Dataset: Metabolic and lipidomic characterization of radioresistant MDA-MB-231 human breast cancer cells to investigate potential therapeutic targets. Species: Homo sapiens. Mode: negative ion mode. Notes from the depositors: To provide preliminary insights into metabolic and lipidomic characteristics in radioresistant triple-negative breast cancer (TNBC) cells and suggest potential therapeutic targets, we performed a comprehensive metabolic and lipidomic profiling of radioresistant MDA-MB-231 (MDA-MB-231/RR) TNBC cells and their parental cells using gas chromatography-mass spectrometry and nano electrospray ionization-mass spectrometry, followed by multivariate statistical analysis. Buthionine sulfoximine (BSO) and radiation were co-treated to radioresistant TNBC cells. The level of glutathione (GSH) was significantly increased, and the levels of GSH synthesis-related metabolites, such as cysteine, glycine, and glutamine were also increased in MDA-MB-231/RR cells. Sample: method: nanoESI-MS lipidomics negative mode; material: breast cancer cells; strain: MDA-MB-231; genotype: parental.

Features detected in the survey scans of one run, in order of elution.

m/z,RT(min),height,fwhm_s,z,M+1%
1067.7,0.25,2.9e3,17,-,-
624.0,0.25,2.5e3,11,-,-
841.3,0.25,2.3e3,1,-,-
1088.8,0.25,2.3e3,2,-,-
784.0,0.25,3.9e3,17,-,-
615.5,0.25,3.7e3,3,-,-
762.5,0.25,3.2e3,10,-,-
837.5,0.25,3.1e3,7,-,-
774.4,0.25,2.4e3,4,-,-
766.5,0.25,2.4e3,8,-,-
586.2,0.25,6.6e3,4,-,-
596.3,0.25,6.2e3,10,-,-
559.4,0.25,6.2e3,2,-,-
818.4,0.25,4.9e3,4,-,-
809.0,0.25,4.5e3,10,-,-
618.3,0.25,2.8e3,2,-,-
792.5,0.25,2.7e3,8,-,-
791.5,0.25,2.7e3,12,-,-
569.2,0.25,2.5e3,5,-,-
807.3,0.26,5.4e3,11,-,-
835.8,0.26,4.7e3,1,-,-
909.6,0.26,2.5e3,1,-,-
550.1,0.26,4.2e3,14,-,-
567.6,0.26,4.1e3,2,-,-
613.9,0.26,4.0e3,12,-,-
883.5,0.26,2.8e3,7,-,-
1068.7,0.26,2.7e3,11,-,-
1069.2,0.26,2.6e3,4,-,-
636.1,0.26,2.6e3,11,-,-
609.0,0.26,6.1e3,13,-,-
759.3,0.26,4.2e3,5,-,-
591.1,0.26,2.9e3,2,-,-
862.5,0.26,2.9e3,5,-,-
837.5,0.26,2.8e3,7,-,-
812.5,0.26,2.7e3,14,-,-
578.0,0.26,5.6e3,14,-,-
864.5,0.26,3.3e3,4,-,-
639.8,0.26,3.0e3,4,-,-
626.4,0.26,2.7e3,6,-,-
721.6,0.26,2.4e3,4,-,-
787.8,0.26,6.4e3,2,-,-
807.9,0.26,6.3e3,17,-,-
580.2,0.26,3.6e3,8,-,-
775.6,0.26,3.0e3,5,-,-
1040.4,0.26,2.9e3,1,-,-
722.5,0.26,2.8e3,11,-,-
832.5,0.26,2.7e3,10,-,-
598.3,0.26,2.6e3,1,-,-
619.3,0.26,2.3e3,3,-,-
718.6,0.27,5.0e3,7,1,68
560.1,0.27,4.6e3,25,-,-
613.0,0.27,4.3e3,3,-,-
835.3,0.27,4.0e3,3,-,-
832.0,0.27,2.9e3,13,-,-
804.3,0.27,2.8e3,5,-,-
556.3,0.27,2.6e3,6,-,-
612.6,0.27,5.2e3,13,-,-
577.7,0.27,3.8e3,2,-,-
615.2,0.27,3.4e3,11,-,-
776.5,0.27,3.1e3,7,-,-
632.7,0.27,3.0e3,14,-,-
805.6,0.27,2.8e3,1,-,-
1012.6,0.27,2.4e3,6,-,-
616.0,0.27,5.8e3,10,-,-
889.6,0.27,3.1e3,4,-,-
590.7,0.27,2.9e3,2,-,-
792.6,0.27,2.7e3,4,-,-
1062.5,0.27,2.6e3,19,1,88
596.7,0.27,2.5e3,2,-,-
666.2,0.27,2.4e3,8,-,-
1067.3,0.27,3.6e3,10,-,-
634.9,0.27,2.7e3,8,1,54
1038.6,0.27,2.6e3,2,-,-
816.5,0.27,2.4e3,3,-,-
1090.7,0.27,2.4e3,2,-,-
790.3,0.27,4.9e3,5,-,-
537.9,0.27,4.7e3,2,-,-
559.7,0.27,4.3e3,8,-,-
626.1,0.27,2.7e3,6,-,-
748.5,0.28,4.8e3,1,-,-
556.9,0.28,4.4e3,9,-,-
750.5,0.28,2.8e3,3,-,-
568.2,0.28,6.3e3,9,-,-
593.7,0.28,6.3e3,1,-,-
539.2,0.28,6.1e3,5,-,-
747.5,0.28,5.9e3,6,-,-
580.3,0.28,4.0e3,6,-,-
581.7,0.28,3.4e3,6,-,-
833.7,0.28,3.3e3,11,-,-
587.3,0.28,5.6e3,1,-,-
776.6,0.28,2.9e3,8,-,-
778.5,0.28,2.5e3,5,-,-
509.1,0.28,5.7e3,6,-,-
809.7,0.28,3.3e3,4,-,-
538.7,0.29,4.6e3,5,-,-
576.4,0.29,3.5e3,2,-,-
551.9,0.29,3.0e3,6,-,-
641.9,0.29,2.8e3,8,-,-
1041.7,0.29,2.8e3,3,1,63
589.1,0.29,3.5e3,3,-,-
618.3,0.29,3.2e3,2,-,-
538.5,0.29,3.1e3,1,-,-
570.4,0.29,2.4e3,1,-,-
863.5,0.29,5.6e3,5,-,-
582.3,0.29,4.7e3,9,-,-
607.0,0.29,4.6e3,13,-,-
588.8,0.29,3.9e3,8,-,-
510.7,0.29,3.9e3,4,-,-
636.3,0.29,2.4e3,3,-,-
551.3,0.29,2.3e3,1,-,-
610.8,0.29,6.2e3,7,-,-
560.5,0.29,5.4e3,3,-,-
559.3,0.29,4.9e3,3,-,-
748.6,0.29,4.6e3,2,1,58
593.2,0.29,3.1e3,11,-,-
750.6,0.29,2.8e3,4,1,67
861.6,0.29,4.2e3,8,-,-
534.3,0.29,3.6e3,6,-,-
784.1,0.29,3.6e3,7,-,-
597.2,0.29,3.4e3,7,-,-
790.0,0.29,2.7e3,3,-,-
811.4,0.29,2.7e3,9,-,-
1062.5,0.29,2.5e3,11,-,-
616.0,0.30,5.6e3,11,-,-
1066.4,0.30,3.7e3,8,-,-
618.9,0.30,3.1e3,5,-,-
1014.4,0.30,3.0e3,8,-,-
761.6,0.30,5.2e3,4,1,60
819.5,0.30,4.0e3,5,1,51
806.7,0.30,3.9e3,6,-,-
833.5,0.30,3.3e3,7,-,-
805.5,0.30,3.0e3,7,-,-
1067.8,0.30,2.8e3,5,-,-
577.3,0.30,2.7e3,4,-,-
558.8,0.30,6.5e3,3,-,-
886.6,0.30,6.1e3,5,-,-
582.9,0.30,6.0e3,9,-,-
790.4,0.30,4.9e3,8,-,-
607.0,0.30,4.6e3,10,-,-
537.9,0.30,4.5e3,2,-,-
807.0,0.30,4.5e3,5,-,-
611.7,0.30,4.1e3,3,-,-
889.6,0.30,3.4e3,5,-,-
579.7,0.30,2.8e3,1,-,-
774.6,0.30,2.5e3,6,-,-
773.5,0.30,2.4e3,4,-,-
630.8,0.30,3.3e3,6,-,-
569.2,0.30,2.9e3,10,-,-
810.9,0.30,2.8e3,3,-,-
552.4,0.30,2.6e3,1,-,-
793.5,0.30,2.3e3,2,-,-
747.6,0.30,6.3e3,6,-,-
818.4,0.30,5.1e3,3,-,-
558.1,0.30,4.5e3,4,-,-
618.1,0.30,4.4e3,9,-,-
576.1,0.30,4.3e3,10,-,-
888.8,0.30,3.6e3,3,-,-
550.9,0.30,3.2e3,6,-,-
911.4,0.30,2.8e3,3,-,-
838.5,0.30,2.5e3,5,1,55
764.5,0.30,2.4e3,6,-,-
511.1,0.31,5.2e3,3,-,-
538.2,0.31,5.1e3,5,-,-
577.6,0.31,3.8e3,1,-,-
540.1,0.31,3.1e3,9,-,-
1013.5,0.31,3.0e3,4,-,-
775.6,0.31,3.0e3,5,-,-
805.7,0.31,2.8e3,9,-,-
594.8,0.31,6.0e3,4,-,-
587.7,0.31,4.3e3,3,-,-
613.1,0.31,4.2e3,6,-,-
567.2,0.31,4.0e3,5,-,-
1042.5,0.31,2.9e3,9,1,64
552.2,0.31,3.6e3,8,-,-
610.3,0.31,6.5e3,10,-,-
761.4,0.31,5.4e3,8,-,-
589.4,0.31,3.1e3,5,-,-
633.7,0.31,2.4e3,6,-,-
596.3,0.32,5.7e3,3,-,-
1040.6,0.32,3.4e3,6,-,-
581.1,0.32,3.3e3,26,-,-
567.6,0.32,3.1e3,1,-,-
557.8,0.32,2.7e3,4,-,-
1088.5,0.32,2.4e3,7,-,-
834.4,0.32,3.5e3,10,-,-
1040.7,0.32,3.3e3,3,-,-
810.2,0.32,3.1e3,12,-,-
581.4,0.32,2.7e3,7,-,-
1039.1,0.32,2.4e3,3,-,-
627.3,0.32,2.4e3,1,-,-
592.3,0.32,5.3e3,7,-,-
836.6,0.32,3.9e3,3,-,-
640.3,0.32,3.2e3,2,-,-
549.3,0.32,2.8e3,10,-,-
1042.8,0.32,2.5e3,4,-,-
588.1,0.32,4.0e3,4,-,-
750.6,0.32,3.2e3,3,-,-
806.4,0.32,3.2e3,3,-,-
1069.2,0.32,2.7e3,8,-,-
760.8,0.32,6.6e3,2,-,-
595.4,0.32,5.5e3,4,-,-
539.1,0.32,5.5e3,5,-,-
810.5,0.32,3.7e3,10,-,-
1066.5,0.32,3.4e3,10,-,-
588.9,0.32,3.4e3,1,-,-
579.1,0.32,3.2e3,3,-,-
624.3,0.32,2.5e3,6,-,-
610.9,0.33,5.8e3,5,-,-
864.6,0.33,3.8e3,7,-,-
640.0,0.33,3.4e3,7,-,-
810.3,0.33,3.3e3,11,-,-
1039.9,0.33,2.8e3,1,-,-
888.3,0.33,2.7e3,2,-,-
1059.6,0.33,2.7e3,2,1,73
617.3,0.33,2.6e3,1,-,-
615.4,0.33,2.5e3,1,-,-
838.5,0.33,2.4e3,1,-,-
835.6,0.33,5.4e3,6,-,-
718.6,0.33,4.9e3,5,-,-
576.0,0.33,4.2e3,7,-,-
597.1,0.33,3.1e3,7,-,-
632.2,0.33,3.0e3,5,-,-
864.9,0.33,2.8e3,2,-,-
548.9,0.33,2.3e3,9,-,-
578.2,0.33,6.0e3,18,-,-
835.9,0.33,4.7e3,3,-,-
590.1,0.33,4.8e3,14,-,-
537.9,0.33,4.5e3,3,-,-
833.5,0.33,3.9e3,5,-,-
844.4,0.33,2.7e3,5,-,-
1038.2,0.33,2.5e3,7,1,99
773.6,0.33,2.3e3,8,-,-
758.0,0.33,4.3e3,4,-,-
818.4,0.33,4.2e3,3,-,-
719.7,0.33,3.1e3,2,1,49
540.4,0.33,2.7e3,2,1,51
804.5,0.33,2.6e3,12,-,-
593.6,0.34,4.7e3,1,-,-
613.3,0.34,3.9e3,9,-,-
837.6,0.34,2.7e3,5,-,-
617.6,0.34,2.6e3,1,-,-
624.1,0.34,2.5e3,2,-,-
1060.4,0.34,2.4e3,2,-,-
608.3,0.34,5.6e3,18,-,-
509.1,0.34,5.3e3,4,-,-
761.6,0.34,4.9e3,2,-,-
1068.2,0.34,3.4e3,6,-,-
617.1,0.34,3.3e3,12,-,-
844.5,0.34,3.0e3,6,-,-
590.1,0.34,4.9e3,12,-,-
596.5,0.34,4.5e3,1,-,-
587.8,0.34,4.2e3,6,-,-
590.7,0.34,2.7e3,2,-,-
1014.6,0.34,2.7e3,9,1,58
857.7,0.34,2.7e3,1,1,77
599.1,0.34,2.3e3,8,-,-
748.6,0.34,4.9e3,4,-,-
806.3,0.34,3.1e3,3,-,-
606.2,0.34,3.0e3,7,-,-
833.0,0.34,2.7e3,15,-,-
1012.6,0.34,2.5e3,10,-,-
1041.0,0.34,2.5e3,6,-,-
659.4,0.34,2.4e3,3,-,-
559.0,0.35,6.6e3,9,-,-
598.1,0.35,3.6e3,7,-,-
508.6,0.35,3.3e3,1,-,-
886.3,0.35,3.0e3,1,-,-
746.5,0.35,2.8e3,5,-,-
716.5,0.35,2.6e3,7,-,-
857.5,0.35,2.5e3,7,1,81
862.6,0.35,2.8e3,6,-,-
556.3,0.35,2.4e3,3,-,-
509.1,0.35,6.2e3,6,-,-
558.5,0.35,6.0e3,7,-,-
509.4,0.35,5.3e3,1,-,-
888.6,0.35,4.4e3,6,-,-
607.5,0.35,4.2e3,8,-,-
833.8,0.35,3.2e3,14,-,-
626.2,0.35,2.9e3,10,-,-
1038.6,0.35,2.8e3,12,-,-
749.6,0.35,2.6e3,5,-,-
611.9,0.35,4.5e3,5,-,-
759.3,0.35,4.5e3,7,-,-
587.5,0.35,3.9e3,1,-,-
588.8,0.35,3.8e3,5,-,-
593.3,0.35,3.8e3,8,-,-
557.3,0.35,3.5e3,3,-,-
576.8,0.35,2.8e3,9,-,-
632.9,0.35,3.6e3,8,-,-
579.8,0.35,3.5e3,4,-,-
776.5,0.35,3.2e3,4,-,-
600.1,0.35,3.1e3,9,-,-
810.3,0.35,3.1e3,4,-,-
533.2,0.35,2.8e3,7,-,-
761.2,0.36,6.1e3,15,-,-
566.5,0.36,6.1e3,1,-,-
592.1,0.36,5.2e3,10,-,-
1067.9,0.36,2.9e3,16,-,-
746.5,0.36,2.8e3,10,-,-
558.2,0.36,4.5e3,3,-,-
632.6,0.36,3.7e3,18,-,-
783.7,0.36,3.6e3,6,-,-
577.1,0.36,3.5e3,10,-,-
836.7,0.36,3.2e3,1,-,-
864.3,0.36,3.1e3,1,-,-
1065.6,0.36,2.9e3,23,-,-
618.3,0.36,2.9e3,1,-,-
1041.4,0.36,2.8e3,11,1,67
764.5,0.36,2.6e3,10,-,-
818.5,0.36,5.1e3,2,1,63
784.5,0.36,4.4e3,15,-,-
612.6,0.36,4.2e3,7,-,-
836.5,0.36,4.1e3,7,1,68
1039.2,0.36,2.5e3,4,-,-
560.8,0.36,6.3e3,5,-,-
861.7,0.36,3.4e3,3,-,-
551.5,0.36,3.1e3,7,-,-
577.5,0.36,2.8e3,3,-,-
746.7,0.36,2.5e3,1,-,-
605.2,0.36,2.4e3,4,-,-
716.6,0.36,2.4e3,6,-,-
535.8,0.36,5.0e3,1,-,-
511.0,0.36,4.6e3,7,-,-
576.3,0.36,3.5e3,2,-,-
883.6,0.36,3.0e3,7,-,-
832.1,0.36,3.0e3,13,-,-
1063.5,0.36,2.6e3,9,-,-
634.9,0.36,2.3e3,4,1,64
609.8,0.37,5.1e3,3,-,-
818.0,0.37,3.5e3,2,-,-
1040.1,0.37,2.9e3,15,-,-
1063.1,0.37,2.6e3,23,-,-
1088.5,0.37,2.5e3,5,-,-
986.6,0.37,2.5e3,3,-,-
761.9,0.37,4.1e3,4,-,-
642.2,0.37,2.5e3,9,-,-
1058.9,0.37,2.4e3,2,-,-
612.1,0.37,5.5e3,11,-,-
863.8,0.37,3.7e3,2,1,65
836.2,0.37,2.4e3,1,-,-
631.1,0.37,2.6e3,3,-,-
539.0,0.38,6.1e3,9,-,-
757.9,0.38,3.9e3,2,-,-
597.4,0.38,3.2e3,3,-,-
630.1,0.38,2.6e3,13,-,-
619.1,0.38,2.4e3,6,-,-
749.5,0.38,2.3e3,3,-,-
747.6,0.38,6.1e3,2,-,-
789.5,0.38,5.9e3,13,-,-
1039.7,0.38,3.3e3,9,-,-
859.6,0.38,2.8e3,8,-,-
1068.3,0.38,2.4e3,3,1,106
807.5,0.38,5.6e3,7,-,-
606.7,0.38,3.4e3,1,-,-
591.2,0.38,3.2e3,11,-,-
831.5,0.38,3.0e3,9,-,-
812.4,0.38,2.6e3,9,-,-
1036.3,0.38,2.5e3,9,-,-
1035.8,0.38,2.4e3,4,-,-
748.6,0.38,5.2e3,5,-,-
567.1,0.38,4.6e3,5,-,-
576.0,0.38,3.9e3,8,-,-
592.7,0.38,3.1e3,5,-,-
716.6,0.38,2.4e3,7,-,-
777.5,0.38,2.4e3,7,-,-
790.4,0.38,6.1e3,8,-,-
861.6,0.38,4.6e3,2,-,-
812.5,0.38,2.6e3,4,-,-
805.4,0.38,2.5e3,10,-,-
805.9,0.38,2.5e3,5,-,-
618.1,0.39,3.2e3,7,-,-
588.9,0.39,3.1e3,3,-,-
666.2,0.39,2.6e3,4,-,-
565.8,0.39,6.2e3,5,-,-
537.8,0.39,4.7e3,2,-,-
556.9,0.39,4.1e3,7,-,-
569.2,0.39,2.9e3,5,-,-
512.2,0.39,2.5e3,10,-,-
1038.9,0.39,2.3e3,3,-,-
863.6,0.39,5.8e3,11,-,-
758.1,0.39,4.8e3,14,-,-
759.4,0.39,4.7e3,2,-,-
761.7,0.39,3.9e3,1,-,-
613.6,0.39,3.8e3,9,-,-
624.1,0.39,2.9e3,16,1,55
745.6,0.39,2.8e3,7,-,-
507.1,0.39,2.5e3,11,-,-
820.5,0.39,2.4e3,6,-,-
609.5,0.39,4.5e3,6,-,-
617.0,0.39,3.3e3,7,-,-
1040.5,0.39,3.0e3,8,-,-
831.6,0.39,2.9e3,5,-,-
804.5,0.39,2.4e3,9,-,-
808.0,0.39,6.2e3,7,-,-
835.6,0.39,5.3e3,3,-,-
784.9,0.39,4.9e3,8,-,-
550.2,0.39,4.4e3,4,-,-
889.6,0.39,4.1e3,3,-,-
591.9,0.39,4.1e3,2,-,-
510.4,0.39,3.9e3,8,-,-
